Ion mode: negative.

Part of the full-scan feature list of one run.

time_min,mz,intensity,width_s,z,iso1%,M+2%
10.71,134.989,8.5e0,4,-,-,-
10.71,256.101,4.1e0,4,-,-,-
10.72,141.871,1.5e1,9,-,-,-
10.73,141.875,8.3e0,6,-,-,-
10.73,344.874,3.0e0,3,-,-,-
10.74,197.809,2.4e1,3,-,-,-
10.74,172.836,1.7e1,4,-,-,-
10.74,216.871,5.1e0,6,-,-,-
10.76,122.897,8.1e0,9,-,-,-
10.76,143.867,5.1e0,5,-,-,-
10.76,112.985,9.1e0,2,-,-,-
10.76,218.868,7.1e0,5,-,-,-
10.77,188.858,9.8e0,3,-,-,-
10.79,103.922,1.1e1,14,-,-,-
10.80,117.932,2.3e1,15,-,-,-
10.80,145.933,1.3e1,6,-,-,-
10.80,418.971,9.1e0,3,-,-,-
10.81,206.973,2.1e1,6,-,-,-
10.82,136.900,1.5e1,2,-,-,-
10.83,207.842,8.1e0,4,-,-,-
10.83,205.857,5.1e0,4,-,-,-
10.84,153.878,1.3e1,4,-,-,-
10.84,199.854,1.2e1,5,-,-,-
10.84,186.851,4.8e0,4,-,-,-
10.85,118.995,7.1e0,7,-,-,-
10.86,159.873,1.3e1,13,-,-,-
10.86,311.169,5.1e0,5,-,-,-
10.87,157.866,6.1e0,11,-,-,-
10.87,339.200,1.1e1,4,-,-,-
10.87,143.871,1.0e1,5,-,-,-
10.87,113.933,6.1e0,5,-,-,-
10.88,144.924,1.0e1,2,-,-,-
10.89,162.843,2.3e1,7,-,-,-
10.89,112.989,1.0e1,11,-,-,-
10.90,145.935,9.1e0,3,-,-,-
10.91,117.927,2.3e1,7,-,-,-
10.91,141.872,1.5e1,4,-,-,-
10.91,125.933,1.3e1,3,-,-,-
10.92,195.813,2.3e1,12,-,-,-
10.92,172.829,1.4e1,5,-,-,-
